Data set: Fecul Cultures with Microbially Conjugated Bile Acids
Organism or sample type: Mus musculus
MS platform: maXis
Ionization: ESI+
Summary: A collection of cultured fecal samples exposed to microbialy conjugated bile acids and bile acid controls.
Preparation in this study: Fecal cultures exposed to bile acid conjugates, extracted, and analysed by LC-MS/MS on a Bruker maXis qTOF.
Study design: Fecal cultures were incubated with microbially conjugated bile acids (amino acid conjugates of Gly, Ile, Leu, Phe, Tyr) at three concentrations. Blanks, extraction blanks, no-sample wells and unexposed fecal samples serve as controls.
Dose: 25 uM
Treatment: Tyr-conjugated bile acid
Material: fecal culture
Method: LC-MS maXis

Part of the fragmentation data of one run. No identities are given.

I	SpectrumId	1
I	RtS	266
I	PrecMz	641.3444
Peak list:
118.0858 ... 9
132.1043 ... 7
136.0782 ... 6
137.0786 ... 7
187.1075 ... 21
189.0900 ... 6
194.1242 ... 9
215.0874 ... 7
227.1705 ... 8
229.1504 ... 100
230.1563 ... 20
231.0980 ... 10
232.1092 ... 6
251.1221 ... 8
266.1216 ... 10
286.2084 ... 7
293.1479 ... 6
300.1989 ... 6
316.1834 ... 6
325.1539 ... 6
326.1743 ... 6
337.2121 ... 8
356.9806 ... 6
364.2025 ... 6
384.2276 ... 11
413.1779 ... 6
461.2632 ... 7
540.7515 ... 7

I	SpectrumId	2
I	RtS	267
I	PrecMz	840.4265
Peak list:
136.0739 ... 6
159.0891 ... 10
160.0936 ... 4
187.1073 ... 5
229.1532 ... 83
230.1579 ... 9
278.1445 ... 4
284.1388 ... 6
322.1524 ... 31
323.1670 ... 7
327.1321 ... 6
328.2181 ... 14
329.2184 ... 4
333.1214 ... 6
350.1474 ... 72
351.1501 ... 22
426.2026 ... 5
468.1859 ... 5
513.2109 ... 100
514.2157 ... 29
515.2166 ... 7
567.2621 ... 5
584.2805 ... 10
585.2693 ... 6
595.2543 ... 5
612.2769 ... 36
613.2864 ... 7
840.4315 ... 5

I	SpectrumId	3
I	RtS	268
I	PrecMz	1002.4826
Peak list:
136.0614 ... 7
155.0720 ... 4
213.1389 ... 7
217.1115 ... 3
229.1339 ... 12
245.1037 ... 4
376.1898 ... 9
380.1655 ... 4
383.1950 ... 100
384.1983 ... 16
388.1566 ... 5
392.1534 ... 4
399.1656 ... 6
400.1731 ... 3
408.1520 ... 4
473.2293 ... 7
592.2995 ... 6
620.2886 ... 14
621.2987 ... 3
627.2932 ... 51
628.2947 ... 23
629.2878 ... 6
640.3139 ... 4
774.3584 ... 4
790.3476 ... 14
791.3455 ... 8
792.3500 ... 4
1002.4859 ... 47

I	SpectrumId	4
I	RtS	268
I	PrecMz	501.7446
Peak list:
127.0733 ... 5
136.0625 ... 26
155.0617 ... 10
183.1311 ... 6
184.1384 ... 5
185.1495 ... 38
186.1541 ... 6
213.1389 ... 30
214.1403 ... 6
217.1183 ... 14
229.1353 ... 100
230.1380 ... 11
231.1377 ... 5
233.1039 ... 6
235.1213 ... 5
240.1494 ... 8
245.1088 ... 26
246.1126 ... 5
261.0982 ... 5
286.1515 ... 11
287.1637 ... 6
303.1848 ... 5
331.1747 ... 6
337.1841 ... 5
368.0639 ... 5
383.1967 ... 47
384.2043 ... 6
399.1683 ... 15

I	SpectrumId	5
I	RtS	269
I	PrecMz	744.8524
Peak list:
169.1195 ... 6
197.1092 ... 4
229.1324 ... 100
230.1361 ... 11
231.1363 ... 3
310.1815 ... 3
338.1054 ... 8
367.1969 ... 2
409.1684 ... 12
410.1778 ... 4
437.1635 ... 47
438.1661 ... 8
439.1706 ... 3
441.2599 ... 7
470.2438 ... 3
474.2352 ... 4
512.2343 ... 3
522.2396 ... 6
527.2633 ... 3
530.2412 ... 4
550.2390 ... 22
551.2386 ... 4
607.2592 ... 7
608.2568 ... 4
625.3161 ... 4
686.3288 ... 7
687.3384 ... 4
742.3779 ... 6

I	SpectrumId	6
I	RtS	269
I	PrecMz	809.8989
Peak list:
126.0420 ... 3
143.1037 ... 3
212.1331 ... 4
228.1145 ... 5
229.0887 ... 2
229.1324 ... 12
241.0506 ... 2
263.1209 ... 6
291.9160 ... 2
299.1518 ... 3
302.1387 ... 2
326.1372 ... 3
360.1590 ... 100
361.1646 ... 20
362.1678 ... 6
395.2157 ... 3
410.1515 ... 3
459.2166 ... 5
460.2192 ... 3
473.2049 ... 3
475.1974 ... 2
537.2901 ... 2
549.2440 ... 2
550.2410 ... 2
627.3009 ... 2
630.7921 ... 4
671.2355 ... 3
718.3064 ... 2

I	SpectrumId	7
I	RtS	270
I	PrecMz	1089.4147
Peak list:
229.1138 ... 5
286.1274 ... 2
300.1396 ... 8
383.1628 ... 71
384.1667 ... 14
385.1677 ... 3
399.1346 ... 3
408.1243 ... 4
435.1870 ... 2
463.1741 ... 8
464.1808 ... 2
530.2113 ... 2
560.2131 ... 5
565.2054 ... 2
627.2437 ... 73
628.2477 ... 25
629.2495 ... 5
679.2670 ... 3
707.2581 ... 20
708.2620 ... 9
709.2660 ... 2
790.2802 ... 14
791.2797 ... 7
792.2853 ... 2
861.2990 ... 5
862.3087 ... 2
889.3364 ... 3
1089.4148 ... 100

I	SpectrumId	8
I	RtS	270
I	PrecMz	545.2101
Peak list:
120.0594 ... 5
136.0521 ... 9
155.0535 ... 10
173.0988 ... 52
174.1020 ... 9
183.1168 ... 4
201.0888 ... 83
202.0896 ... 10
217.0960 ... 11
229.1155 ... 100
230.1166 ... 13
235.1035 ... 11
245.0867 ... 15
255.1274 ... 8
261.0787 ... 7
263.0940 ... 8
286.1267 ... 23
300.1413 ... 51
301.1451 ... 8
337.1654 ... 5
383.1649 ... 88
384.1689 ... 20
399.1357 ... 19
400.1382 ... 4
408.1220 ... 4
435.1875 ... 5
463.1789 ... 8
530.2068 ... 7

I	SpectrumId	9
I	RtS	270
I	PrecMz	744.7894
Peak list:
169.1027 ... 7
197.0924 ... 2
229.1147 ... 100
230.1164 ... 11
338.0801 ... 8
367.1738 ... 3
409.1389 ... 19
410.1431 ... 5
437.1287 ... 47
438.1305 ... 13
439.1344 ... 3
522.2047 ... 3
527.2278 ... 3
530.2085 ... 5
550.1937 ... 25
551.1926 ... 8
607.2048 ... 8
608.2102 ... 4
624.7702 ... 3
625.2717 ... 3
686.2786 ... 9
687.2847 ... 4
744.7874 ... 2

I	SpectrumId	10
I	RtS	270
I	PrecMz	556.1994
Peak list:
101.0523 ... 8
120.0594 ... 6
136.0517 ... 14
147.0448 ... 4
169.0436 ... 4
173.0976 ... 100
174.1009 ... 6
185.1341 ... 6
201.0884 ... 73
202.0912 ... 7
213.1265 ... 5
217.0924 ... 8
223.0663 ... 5
229.1181 ... 30
235.1030 ... 14
236.1127 ... 7
245.0797 ... 6
263.0924 ... 11
282.1374 ... 4
286.1224 ... 4
287.1411 ... 6
300.1390 ... 40
301.1387 ... 4
383.1606 ... 37
384.1674 ... 10
393.1572 ... 5
402.1728 ... 6
405.1465 ... 11

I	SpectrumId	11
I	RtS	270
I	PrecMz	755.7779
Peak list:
169.1040 ... 4
201.0902 ... 4
229.1147 ... 100
230.1119 ... 10
231.1199 ... 7
263.0944 ... 3
300.1413 ... 4
310.1642 ... 6
338.0756 ... 8
353.1857 ... 4
360.1346 ... 5
361.1400 ... 14
371.1351 ... 5
383.1595 ... 4
409.1375 ... 11
437.1270 ... 35
438.1348 ... 19
438.2037 ... 3
473.1895 ... 5
522.2089 ... 5
526.7365 ... 5
530.2006 ... 8
531.2101 ... 3
550.1940 ... 24
551.1996 ... 5
607.2031 ... 9
686.2795 ... 5
755.7725 ... 16

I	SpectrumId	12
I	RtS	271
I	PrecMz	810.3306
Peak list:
140.0351 ... 4
159.0646 ... 5
169.1176 ... 3
173.0725 ... 3
205.0246 ... 4
212.0955 ... 3
229.1177 ... 14
230.0672 ... 4
259.1162 ... 3
262.1046 ... 3
263.0999 ... 4
296.1466 ... 8
298.1392 ... 3
300.0596 ... 3
308.1643 ... 3
315.1361 ... 3
360.1297 ... 100
361.1322 ... 26
362.1292 ... 3
367.1907 ... 4
395.1915 ... 4
409.0865 ... 3
440.6645 ... 3
459.1837 ... 6
473.1255 ... 5
601.2084 ... 4
647.2078 ... 7
648.1855 ... 5

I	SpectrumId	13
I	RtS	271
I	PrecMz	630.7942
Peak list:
187.0906 ... 23
188.0940 ... 3
215.0829 ... 9
229.1337 ... 100
230.1365 ... 13
608.2498 ... 2

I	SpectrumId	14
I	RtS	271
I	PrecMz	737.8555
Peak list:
142.1082 ... 2
187.1260 ... 11
188.1286 ... 3
215.1186 ... 8
229.0967 ... 2
229.1331 ... 100
230.1354 ... 13
245.0930 ... 4
263.1190 ... 4
330.1335 ... 4
401.2029 ... 7
429.2005 ... 5
439.2462 ... 5
552.3163 ... 2
737.8542 ... 5

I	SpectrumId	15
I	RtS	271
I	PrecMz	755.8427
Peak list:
101.0644 ... 6
136.0611 ... 8
169.1188 ... 11
170.1266 ... 5
201.1048 ... 5
229.1324 ... 100
230.1297 ... 15
310.1889 ... 8
317.1462 ... 5
360.1541 ... 15
367.2119 ... 5
372.1577 ... 5
399.1610 ... 6
409.1710 ... 9
410.1755 ... 5
411.1805 ... 5
437.1620 ... 32
438.1585 ... 14
465.2180 ... 5
473.2279 ... 7
527.7769 ... 5
530.2484 ... 9
550.2366 ... 26
551.2399 ... 9
607.2773 ... 7
711.3413 ... 6
744.3615 ... 5
755.8475 ... 19

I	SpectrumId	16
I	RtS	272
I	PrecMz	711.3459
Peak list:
132.0899 ... 10
159.0997 ... 11
183.1308 ... 12
187.0913 ... 41
199.0910 ... 13
211.1272 ... 22
227.0949 ... 9
229.1360 ... 20
230.0906 ... 15
231.1509 ... 22
263.1156 ... 19
295.1160 ... 18
296.1397 ... 13
323.1492 ... 12
324.1463 ... 13
344.1503 ... 55
345.1518 ... 18
392.1646 ... 37
410.1696 ... 14
442.1995 ... 11
470.2208 ... 10
491.2148 ... 9
508.2717 ... 23
639.3038 ... 40
640.3137 ... 100
641.3228 ... 28
642.3322 ... 14
648.2988 ... 12

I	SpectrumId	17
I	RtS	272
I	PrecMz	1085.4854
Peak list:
127.0255 ... 38
157.0830 ... 42
169.1114 ... 54
210.1250 ... 38
212.0793 ... 35
233.1363 ... 38
277.1345 ... 39
283.0486 ... 35
344.1559 ... 47
383.1924 ... 60
395.2312 ... 37
396.1599 ... 34
409.1403 ... 65
427.2061 ... 35
451.1741 ... 34
453.1783 ... 40
583.2807 ... 55
627.2933 ... 62
629.2783 ... 41
734.2751 ... 100
736.2878 ... 50
755.3079 ... 36
863.3956 ... 41
905.3830 ... 42
906.3873 ... 41
968.9422 ... 61
969.4557 ... 69
1085.4934 ... 96

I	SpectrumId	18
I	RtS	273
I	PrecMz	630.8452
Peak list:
187.1064 ... 21
215.1014 ... 10
229.1525 ... 100
230.1548 ... 13

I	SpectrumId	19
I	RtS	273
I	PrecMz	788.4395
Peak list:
187.1044 ... 3
187.1423 ... 19
215.1354 ... 19
216.1389 ... 3
217.0840 ... 3
229.1518 ... 100
230.1563 ... 14
316.1800 ... 6
431.2057 ... 3
432.2080 ... 2
439.2921 ... 4
440.3015 ... 3
502.2795 ... 3
512.2596 ... 2
530.2784 ... 5
597.7981 ... 2
631.3376 ... 2
659.3191 ... 4
689.4293 ... 5
788.4335 ... 11

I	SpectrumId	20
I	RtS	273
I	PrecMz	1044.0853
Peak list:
215.1402 ... 2
245.1104 ... 100
246.1129 ... 14
355.1577 ... 3
373.1723 ... 10
374.1700 ... 3
486.2621 ... 4
583.3190 ... 10
584.3210 ... 2
636.3558 ... 2
827.4268 ... 37
828.4294 ... 25
829.4349 ... 8
830.4403 ... 3
865.4901 ... 3
926.4947 ... 5
927.4758 ... 3
968.3135 ... 2
1044.0798 ... 4

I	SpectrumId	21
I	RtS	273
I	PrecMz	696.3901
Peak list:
101.0696 ... 2
169.1371 ... 3
183.1109 ... 2
197.1253 ... 3
200.1375 ... 31
201.1397 ... 3
228.1335 ... 18
229.1469 ... 3
242.1489 ... 3
245.1130 ... 100
246.1171 ... 16
267.1494 ... 3
295.1452 ... 3
325.1805 ... 2
342.1799 ... 9
355.1608 ... 2
373.1684 ... 3
394.2061 ... 3
427.2721 ... 2
455.2676 ... 7
555.3394 ... 2
583.3227 ... 21
584.3196 ... 9
585.3174 ... 3
638.3510 ... 3
639.3535 ... 2
682.3894 ... 5

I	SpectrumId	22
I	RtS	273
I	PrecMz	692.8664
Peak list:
155.1154 ... 3
169.1330 ... 3
181.1016 ... 3
195.1125 ... 3
200.1383 ... 43
213.1285 ... 3
227.1104 ... 3
228.1313 ... 10
229.1516 ... 5
245.1122 ... 100
246.1144 ... 12
267.1472 ... 6
295.1422 ... 13
296.1514 ... 4
308.1936 ... 4
314.1884 ... 4
342.1797 ... 10
355.1599 ... 3
356.1400 ... 3
394.2141 ... 4
395.2629 ... 3
455.2686 ... 7
472.2940 ... 5
486.2626 ... 3
537.2948 ... 3
583.3217 ... 19
584.3224 ... 9
638.3491 ... 5

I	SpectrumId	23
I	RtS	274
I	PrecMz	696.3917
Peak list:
200.1374 ... 28
201.1395 ... 3
228.1321 ... 20
229.1478 ... 2
245.1114 ... 100
246.1132 ... 14
314.1830 ... 3
325.1852 ... 3
342.1776 ... 6
343.1845 ... 2
355.1560 ... 3
455.2610 ... 9
456.2680 ... 3
472.2946 ... 3
486.2620 ... 3
555.3263 ... 2
583.3234 ... 28
584.3233 ... 9
638.3453 ... 4

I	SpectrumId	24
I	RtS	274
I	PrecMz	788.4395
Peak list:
187.1445 ... 24
188.1409 ... 3
200.1398 ... 4
215.1368 ... 18
216.1403 ... 3
228.1311 ... 3
229.1538 ... 100
230.1562 ... 12
231.1542 ... 2
316.1863 ... 6
431.2110 ... 8
439.2934 ... 5
440.2962 ... 3
502.2961 ... 3
530.2825 ... 6
552.3821 ... 3
659.3351 ... 3
788.4398 ... 7

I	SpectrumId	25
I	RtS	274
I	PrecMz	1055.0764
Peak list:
245.1101 ... 100
246.1113 ... 11
308.1939 ... 4
322.1396 ... 5
355.1537 ... 3
373.1672 ... 17
374.1709 ... 4
486.2481 ... 4
487.2529 ... 3
536.3322 ... 4
583.3195 ... 8
584.3138 ... 3
647.3107 ... 8
648.3113 ... 4
764.4188 ... 3
775.3567 ... 3
827.4258 ... 44
828.4278 ... 19
829.4327 ... 8
849.4082 ... 3
904.4531 ... 3
905.4504 ... 6
926.4991 ... 3
1033.5927 ... 4
1043.5834 ... 4
1044.0779 ... 6
1044.5861 ... 9
1055.0750 ... 19

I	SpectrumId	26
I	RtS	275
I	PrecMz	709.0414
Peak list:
121.0833 ... 5
155.1196 ... 8
169.0490 ... 7
175.1072 ... 22
183.1134 ... 15
187.1046 ... 6
199.1391 ... 7
200.1379 ... 100
201.1414 ... 16
228.1321 ... 52
229.1464 ... 12
231.1199 ... 8
245.1093 ... 16
291.1669 ... 6
292.1326 ... 6
306.1459 ... 17
307.1537 ... 7
308.1998 ... 6
323.1682 ... 7
326.1831 ... 8
355.1855 ... 6
395.1622 ... 10
405.2186 ... 7
446.2300 ... 6
496.3230 ... 7
631.3197 ... 10
632.3172 ... 7
637.3803 ... 5

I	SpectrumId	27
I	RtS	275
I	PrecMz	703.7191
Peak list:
141.0979 ... 5
155.1176 ... 4
169.1314 ... 4
175.1061 ... 7
197.1277 ... 4
200.1390 ... 53
201.1381 ... 9
219.1387 ... 3
226.0769 ... 3
228.1325 ... 29
229.1500 ... 12
245.1114 ... 100
246.1153 ... 12
306.1465 ... 4
325.1874 ... 6
342.1819 ... 7
344.1850 ... 5
355.1620 ... 9
414.2054 ... 3
425.1992 ... 3
440.2750 ... 3
455.2649 ... 6
580.8275 ... 4
583.3206 ... 22
584.3190 ... 5
631.3182 ... 8
632.3145 ... 4
638.3483 ... 4

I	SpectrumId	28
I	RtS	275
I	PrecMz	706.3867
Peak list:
104.0501 ... 10
138.0575 ... 5
155.1109 ... 6
169.1393 ... 5
175.1075 ... 27
176.1055 ... 9
189.0591 ... 5
197.1229 ... 5
199.1414 ... 9
200.1388 ... 100
201.0841 ... 5
201.1398 ... 12
228.1353 ... 45
229.1158 ... 5
229.1493 ... 13
244.1273 ... 7
245.1111 ... 64
246.1102 ... 10
306.1452 ... 5
308.1714 ... 6
326.1974 ... 7
421.2179 ... 5
424.7412 ... 6
455.2427 ... 6
583.3251 ... 7
631.3019 ... 12
653.3878 ... 5
654.4030 ... 5

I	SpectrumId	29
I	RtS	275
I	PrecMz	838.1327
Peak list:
226.1151 ... 8
231.1666 ... 5
245.1113 ... 100
246.1128 ... 16
247.1194 ... 7
248.1242 ... 4
249.1199 ... 3
324.1531 ... 3
342.1821 ... 3
358.2052 ... 3
399.2040 ... 3
453.2437 ... 3
475.2299 ... 4
508.2926 ... 3
540.2671 ... 3
583.3226 ... 22
584.3387 ... 4
620.3498 ... 4
624.3683 ... 7
636.3485 ... 3
638.3497 ... 6
640.3633 ... 4
641.3721 ... 3
653.3640 ... 18
654.3807 ... 7
827.4389 ... 6
828.4238 ... 3
834.4753 ... 4

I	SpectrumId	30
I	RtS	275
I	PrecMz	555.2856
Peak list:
120.0797 ... 100
121.0832 ... 10
199.1025 ... 5
217.1332 ... 11
219.1475 ... 32
220.1505 ... 7
223.1058 ... 63
224.1096 ... 11
227.1011 ... 29
245.1270 ... 15
247.1418 ... 32
248.1443 ... 5
298.1728 ... 5
316.1631 ... 9
318.1796 ... 8
326.1677 ... 26
327.1752 ... 4
415.2323 ... 4
443.2291 ... 4
445.2414 ... 5
471.2182 ... 21
472.2273 ... 4
473.2383 ... 7
534.3065 ... 4
542.2528 ... 5
542.2932 ... 4
544.2702 ... 4
548.2686 ... 7

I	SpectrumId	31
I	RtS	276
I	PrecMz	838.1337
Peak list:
200.1399 ... 3
226.1243 ... 4
243.1123 ... 4
245.1124 ... 100
246.1165 ... 15
326.1719 ... 4
342.1709 ... 4
373.1680 ... 4
453.2478 ... 6
455.2720 ... 3
475.2317 ... 3
496.3242 ... 3
583.3222 ... 29
584.3250 ... 10
624.3489 ... 5
624.3943 ... 3
625.3696 ... 4
636.3459 ... 3
638.3428 ... 3
639.3622 ... 4
653.3639 ... 21
654.3699 ... 18
655.3666 ... 3
656.3775 ... 4
682.4091 ... 5
827.4245 ... 11
828.4370 ... 6
829.4388 ... 5

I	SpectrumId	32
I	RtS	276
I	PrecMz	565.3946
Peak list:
102.0553 ... 2
103.0552 ... 4
120.0788 ... 31
121.0868 ... 7
158.0961 ... 2
164.0703 ... 2
169.0946 ... 7
175.1145 ... 3
195.1473 ... 2
199.1010 ... 3
217.1358 ... 4
219.1468 ... 12
223.1068 ... 3
227.1016 ... 8
227.1782 ... 3
245.0839 ... 3
245.1208 ... 5
246.1307 ... 4
247.1420 ... 8
326.1734 ... 4
338.2574 ... 3
344.1596 ... 5
465.2025 ... 4
494.3655 ... 3
536.2322 ... 3
547.3906 ... 6
562.3020 ... 2
565.3933 ... 100

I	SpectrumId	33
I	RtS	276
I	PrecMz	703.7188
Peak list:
141.1009 ... 7
148.0593 ... 7
155.1138 ... 9
197.1245 ... 10
200.1386 ... 49
201.0824 ... 6
203.1017 ... 6
219.1435 ... 6
228.1313 ... 22
245.1125 ... 100
246.1147 ... 15
280.2023 ... 7
301.1723 ... 5
344.1823 ... 6
354.1998 ... 6
355.1644 ... 6
405.1877 ... 8
411.7300 ... 6
426.2154 ... 6
427.2627 ... 5
455.2596 ... 8
486.2595 ... 9
556.3384 ... 6
583.3200 ... 15
584.3457 ... 7
638.3438 ... 7
639.3455 ... 8
685.5522 ... 7

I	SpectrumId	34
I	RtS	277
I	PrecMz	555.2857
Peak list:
120.0790 ... 100
121.0824 ... 9
169.0980 ... 4
199.1070 ... 4
217.1319 ... 23
219.1461 ... 33
220.1514 ... 5
223.1063 ... 66
224.1070 ... 5
227.1002 ... 25
245.1253 ... 18
247.1413 ... 30
248.1425 ... 3
298.1720 ... 4
316.1633 ... 5
318.1830 ... 7
322.1852 ... 3
326.1693 ... 20
327.1678 ... 6
374.1681 ... 5
444.2411 ... 3
445.2392 ... 3
471.2188 ... 16
472.2239 ... 5
473.2376 ... 9
534.3121 ... 5
542.2659 ... 5
548.2681 ... 5

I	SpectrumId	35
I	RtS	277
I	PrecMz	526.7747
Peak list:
110.0697 ... 9
118.0837 ... 14
120.0787 ... 64
169.0945 ... 16
187.1428 ... 19
199.1053 ... 55
217.1317 ... 31
227.1013 ... 75
228.1046 ... 18
229.1145 ... 25
229.1491 ... 13
245.1251 ... 46
247.1282 ... 12
267.1464 ... 81
268.1565 ... 11
288.1687 ... 7
295.1421 ... 70
316.1620 ... 21
326.1702 ... 11
327.1679 ... 7
344.1787 ... 100
345.1823 ... 28
394.2089 ... 34
395.2201 ... 10
396.2196 ... 7
465.2467 ... 18
466.2489 ... 9
471.2231 ... 17

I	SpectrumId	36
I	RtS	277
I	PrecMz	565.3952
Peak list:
120.0806 ... 39
121.0916 ... 11
123.0537 ... 6
129.0963 ... 5
158.0928 ... 6
169.1357 ... 6
177.0416 ... 5
187.1117 ... 5
204.9233 ... 5
209.1113 ... 5
217.1352 ... 9
219.1484 ... 7
227.0989 ... 8
236.1358 ... 6
238.1438 ... 6
246.1345 ... 6
248.1416 ... 7
312.1647 ... 5
318.1840 ... 5
337.2451 ... 5
342.1864 ... 5
414.2314 ... 5
449.1047 ... 6
494.3313 ... 11
520.1791 ... 5
535.3024 ... 8
542.2761 ... 6
565.3930 ... 100

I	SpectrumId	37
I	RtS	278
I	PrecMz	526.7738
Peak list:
118.0856 ... 26
120.0790 ... 44
143.1211 ... 9
169.0926 ... 15
183.1112 ... 8
187.1418 ... 18
199.1053 ... 29
217.1324 ... 24
227.0986 ... 72
228.1019 ... 13
229.1127 ... 11
229.1498 ... 18
245.1248 ... 26
247.1240 ... 9
253.1415 ... 8
267.1475 ... 62
268.1555 ... 13
295.1398 ... 52
296.1378 ... 9
316.1602 ... 14
326.1638 ... 17
344.1782 ... 100
345.1878 ... 12
369.1866 ... 7
392.1861 ... 11
394.2110 ... 15
465.2438 ... 13
492.2548 ... 7

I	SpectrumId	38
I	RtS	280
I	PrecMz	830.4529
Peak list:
118.0883 ... 11
129.0977 ... 11
175.1046 ... 33
200.1370 ... 64
213.1199 ... 8
227.0970 ... 8
228.1337 ... 62
229.1342 ... 20
322.1433 ... 100
323.1473 ... 18
326.1657 ... 16
342.1800 ... 8
421.2058 ... 31
455.2598 ... 14
473.2025 ... 15
516.8247 ... 8
581.3406 ... 8
583.3159 ... 48
584.3110 ... 9
585.3250 ... 11
615.3150 ... 14
615.8245 ... 10
630.8726 ... 8
647.2939 ... 37
648.3050 ... 22
649.3006 ... 8
682.3796 ... 10
775.3585 ... 9

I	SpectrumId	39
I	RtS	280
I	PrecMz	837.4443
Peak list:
175.1049 ... 22
197.1261 ... 9
200.1386 ... 53
228.1326 ... 55
231.1674 ... 9
245.1097 ... 100
247.1084 ... 9
277.1527 ... 8
318.2015 ... 13
322.1385 ... 16
323.1457 ... 9
325.1848 ... 12
331.1511 ... 8
342.1884 ... 9
358.2006 ... 8
373.1712 ... 8
421.2081 ... 10
453.2836 ... 8
455.2582 ... 16
580.8351 ... 8
583.3229 ... 32
584.3282 ... 23
626.3164 ... 10
638.3487 ... 8
647.3016 ... 10
648.3209 ... 9
653.3721 ... 11
654.3494 ... 9

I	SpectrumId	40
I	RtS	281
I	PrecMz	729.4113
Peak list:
84.0446 ... 4
199.1059 ... 8
200.1386 ... 42
201.1381 ... 6
209.1272 ... 5
227.1005 ... 27
228.1310 ... 34
229.1329 ... 10
245.1046 ... 5
247.1119 ... 5
247.1365 ... 5
325.1809 ... 4
326.1690 ... 5
342.1778 ... 9
344.1793 ... 100
345.1836 ... 19
346.1847 ... 5
455.2649 ... 15
456.2652 ... 7
472.2329 ... 4
472.2858 ... 9
486.2660 ... 6
583.3206 ... 51
584.3409 ... 10
631.8684 ... 4
638.3483 ... 5
653.3680 ... 9
682.3865 ... 5

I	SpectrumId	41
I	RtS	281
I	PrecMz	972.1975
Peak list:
175.1054 ... 12
176.1149 ... 10
233.1156 ... 9
243.1523 ... 7
245.1071 ... 9
267.1160 ... 7
322.1397 ... 63
323.1518 ... 7
324.1359 ... 8
326.1725 ... 8
453.2406 ... 14
583.2899 ... 8
583.3191 ... 9
584.3226 ... 15
625.3627 ... 10
635.3452 ... 9
638.3513 ... 7
647.3022 ... 46
648.3082 ... 13
653.3583 ... 100
654.3643 ... 38
750.4107 ... 8
793.9321 ... 7
842.9855 ... 10
870.2040 ... 7
903.7164 ... 7
908.4993 ... 7
970.1431 ... 7

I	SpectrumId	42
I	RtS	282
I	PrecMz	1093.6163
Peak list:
216.0806 ... 2
227.0984 ... 4
230.1567 ... 2
245.1104 ... 3
247.1253 ... 2
344.1791 ... 100
345.1799 ... 15
346.1858 ... 2
468.2795 ... 2
472.2367 ... 14
473.2451 ... 4
535.3052 ... 3
734.3541 ... 3
834.4785 ... 3
865.4734 ... 4
866.4728 ... 4
869.2239 ... 2
926.4900 ... 36
927.5200 ... 12
928.5243 ... 9
929.4991 ... 4
970.0865 ... 2
1025.5406 ... 4
1034.8030 ... 2
1086.8038 ... 3
1088.5187 ... 2
1091.6222 ... 4
1092.0867 ... 3

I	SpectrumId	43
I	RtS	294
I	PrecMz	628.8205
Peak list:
120.0800 ... 80
169.0937 ... 12
199.1058 ... 8
219.1472 ... 12
223.1048 ... 100
227.1011 ... 20
228.1043 ... 8
245.1245 ... 7
247.1376 ... 8
267.1473 ... 41
295.1447 ... 24
316.1635 ... 7
318.1805 ... 11
322.1754 ... 9
326.0737 ... 6
326.1680 ... 30
353.2240 ... 9
394.2044 ... 24
425.2055 ... 7
442.1929 ... 6
465.2491 ... 10
471.2116 ... 13
473.2315 ... 20
504.2631 ... 7
548.2794 ... 14
567.2886 ... 6
570.2893 ... 10
571.2882 ... 7

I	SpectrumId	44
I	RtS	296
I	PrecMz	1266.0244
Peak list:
245.1098 ... 100
246.1134 ... 14
247.1104 ... 6
300.1985 ... 6
373.1683 ... 10
374.1624 ... 10
395.2076 ... 6
465.2495 ... 5
584.3253 ... 6
601.3233 ... 6
638.3421 ... 9
682.3821 ... 6
708.3871 ... 8
827.4218 ... 25
828.4324 ... 9
829.4443 ... 10
926.5044 ... 8
927.4976 ... 5
1026.5669 ... 6
1203.2686 ... 7
1233.2771 ... 7
1266.0310 ... 6

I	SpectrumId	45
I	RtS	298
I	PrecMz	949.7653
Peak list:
126.0533 ... 5
137.0565 ... 6
148.0614 ... 7
245.1122 ... 100
246.1151 ... 12
300.1858 ... 4
326.1942 ... 5
337.2273 ... 5
391.2036 ... 5
409.2764 ... 5
435.2588 ... 4
472.2838 ... 6
554.9451 ... 5
583.3244 ... 18
682.3780 ... 9
707.3925 ... 6
708.4038 ... 5
827.4183 ... 14
841.0702 ... 4

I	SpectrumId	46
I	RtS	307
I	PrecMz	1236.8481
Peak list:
353.2454 ... 5
371.2549 ... 2
389.2657 ... 12
390.2684 ... 3
407.2762 ... 3
424.3030 ... 100
425.3065 ... 27
426.3097 ... 4
429.2570 ... 2
813.5491 ... 30
814.5519 ... 16
815.5553 ... 5
830.5748 ... 31
831.5772 ... 14
832.5832 ... 4
835.5315 ... 7

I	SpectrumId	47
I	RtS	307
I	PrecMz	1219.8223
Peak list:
335.2347 ... 2
353.2445 ... 19
354.2489 ... 5
371.2544 ... 10
372.2581 ... 2
389.2652 ... 51
390.2688 ... 14
407.2751 ... 6
795.5355 ... 8
796.5381 ... 4
813.5463 ... 100
814.5493 ... 54
815.5519 ... 14
816.5535 ... 2

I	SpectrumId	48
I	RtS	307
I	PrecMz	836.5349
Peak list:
353.2447 ... 4
354.2474 ... 3
371.2536 ... 2
389.2653 ... 3
390.2682 ... 3
429.2574 ... 100
430.2616 ... 29
431.2647 ... 4
447.2676 ... 28
448.2700 ... 9
836.5350 ... 3

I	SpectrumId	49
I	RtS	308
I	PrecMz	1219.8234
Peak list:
335.2353 ... 3
353.2459 ... 19
354.2488 ... 6
371.2563 ... 10
372.2583 ... 2
389.2662 ... 51
390.2699 ... 13
407.2771 ... 7
795.5378 ... 9
796.5429 ... 5
813.5487 ... 100
814.5525 ... 54
815.5555 ... 14
816.5569 ... 2

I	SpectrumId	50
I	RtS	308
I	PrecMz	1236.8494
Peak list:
353.2438 ... 5
371.2562 ... 2
389.2647 ... 12
390.2685 ... 3
407.2738 ... 4
424.3017 ... 100
425.3048 ... 25
426.3069 ... 3
429.2559 ... 2
813.5439 ... 32
814.5474 ... 17
815.5486 ... 5
830.5711 ... 30
831.5731 ... 16
832.5780 ... 4
835.5278 ... 7

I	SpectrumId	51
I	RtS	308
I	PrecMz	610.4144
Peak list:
245.1515 ... 8
246.1551 ... 2
253.1568 ... 2
271.1685 ... 13
272.1712 ... 3
317.2216 ... 4
335.2342 ... 23
336.2400 ... 5
353.2452 ... 100
354.2483 ... 26
355.2501 ... 3
371.2565 ... 40
372.2561 ... 10
389.2668 ... 46
390.2701 ... 14
407.2768 ... 3
